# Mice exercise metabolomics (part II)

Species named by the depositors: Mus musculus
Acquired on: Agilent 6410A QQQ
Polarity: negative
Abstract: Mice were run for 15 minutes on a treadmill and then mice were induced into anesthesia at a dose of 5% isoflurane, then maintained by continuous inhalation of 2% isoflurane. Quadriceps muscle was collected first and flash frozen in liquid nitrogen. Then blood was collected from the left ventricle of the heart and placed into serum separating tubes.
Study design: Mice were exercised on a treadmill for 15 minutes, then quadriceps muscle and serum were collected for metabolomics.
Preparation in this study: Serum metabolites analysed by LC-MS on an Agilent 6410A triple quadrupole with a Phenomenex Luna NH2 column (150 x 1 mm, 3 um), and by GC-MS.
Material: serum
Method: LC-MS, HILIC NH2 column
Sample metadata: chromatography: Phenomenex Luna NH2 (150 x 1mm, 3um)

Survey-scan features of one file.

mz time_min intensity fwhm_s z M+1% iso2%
1040.042 17.46 7.5e2 27 - - -
208.078 17.48 7.7e2 7 - - -
488.287 17.48 7.4e2 19 - - -
159.849 17.48 6.7e2 34 - - -
338.898 17.49 8.3e2 29 - - -
235.183 17.49 6.9e2 18 - - -
325.025 17.51 1.2e3 25 - - -
193.060 17.51 1.0e3 10 - - -
474.845 17.51 6.6e2 66 - - -
249.042 17.53 2.0e3 38 - - -
261.063 17.53 9.0e2 12 - - -
176.898 17.54 1.0e3 18 - - -
161.846 17.54 8.9e2 36 - - -
332.919 17.54 7.3e2 20 - - -
396.869 17.56 1.5e3 86 - - -
449.295 17.56 8.2e2 17 - - -
116.931 17.58 1.1e3 8 - - -
352.859 17.58 8.1e2 26 - - -
260.922 17.58 7.1e2 21 - - -
174.062 17.58 6.9e2 32 - - -
160.846 17.59 2.1e3 58 - - -
196.907 17.59 1.7e3 52 - - -
257.822 17.59 1.6e3 33 - - -
212.932 17.59 7.3e2 10 - - -
350.864 17.61 1.5e3 14 - - -
219.848 17.61 1.2e3 39 - - -
257.928 17.63 1.2e3 59 - - -
256.241 17.63 8.0e2 29 - - -
171.142 17.66 1.1e3 22 - - -
338.896 17.66 8.6e2 12 - - -
488.282 17.66 8.6e2 16 - - -
268.905 17.68 1.4e3 62 - - -
335.903 17.68 9.8e2 7 - - -
171.145 17.68 9.5e2 20 - - -
339.039 17.68 9.0e2 32 - - -
195.911 17.68 8.8e2 16 - - -
299.826 17.69 1.2e3 8 - - -
176.048 17.69 1.0e3 9 - - -
503.279 17.71 1.4e3 41 - - -
155.952 17.71 7.9e2 13 - - -
311.909 17.73 1.2e3 7 - - -
276.937 17.73 7.1e2 21 - - -
489.281 17.74 1.3e3 31 - - -
208.076 17.74 8.4e2 38 - - -
365.898 17.74 7.5e2 14 - - -
209.942 17.76 2.2e3 7 - - -
199.812 17.76 1.4e3 11 - - -
219.853 17.76 1.2e3 9 - - -
285.106 17.76 1.0e3 6 - - -
338.903 17.76 7.9e2 27 - - -
261.062 17.78 1.0e3 10 - - -
310.906 17.79 2.2e3 45 - - -
214.919 17.79 1.8e3 78 - - -
352.865 17.79 7.5e2 11 - - -
141.024 17.79 7.1e2 25 - - -
173.964 17.81 1.6e3 14 - - -
289.915 17.81 1.2e3 17 - - -
274.888 17.81 8.8e2 12 - - -
1040.035 17.81 8.1e2 22 - - -
121.036 17.81 7.2e2 11 - - -
806.995 17.81 6.8e2 24 - - -
501.263 17.84 9.9e2 14 - - -
270.938 17.84 6.6e2 12 - - -
162.843 17.86 1.9e3 10 - - -
259.924 17.86 1.1e3 13 - - -
211.937 17.86 1.0e3 45 - - -
352.858 17.86 8.0e2 13 - - -
233.066 17.86 8.0e2 12 - - -
162.846 17.88 1.7e3 9 - - -
214.918 17.88 1.7e3 13 - - -
366.894 17.88 1.6e3 67 - - -
255.824 17.88 1.5e3 12 - - -
268.908 17.88 1.4e3 21 - - -
293.898 17.88 6.9e2 13 - - -
235.184 17.88 6.8e2 64 - - -
313.911 17.89 7.1e2 15 - - -
272.887 17.91 1.7e3 48 - - -
193.056 17.91 7.3e2 12 - - -
325.021 17.93 1.2e3 41 - - -
212.935 17.93 9.1e2 19 - - -
274.883 17.93 9.1e2 7 - - -
195.037 17.93 7.6e2 9 - - -
314.907 17.94 1.5e3 13 - - -
261.058 17.94 1.4e3 9 - - -
519.273 17.94 7.3e2 11 - - -
350.863 17.94 6.9e2 30 - - -
160.845 17.96 2.0e3 49 - - -
283.267 17.96 1.9e3 12 - - -
997.013 17.96 7.4e2 92 - - -
515.283 17.96 6.7e2 14 - - -
501.269 17.96 6.6e2 7 - - -
174.960 17.98 1.3e3 10 - - -
164.840 17.98 8.1e2 52 - - -
515.290 17.98 6.9e2 16 - - -
311.912 17.99 1.1e3 13 - - -
157.128 18.03 1.8e3 40 - - -
257.926 18.03 1.4e3 9 - - -
219.848 18.03 1.4e3 11 - - -
164.836 18.03 6.6e2 7 - - -
268.905 18.04 1.2e3 52 - - -
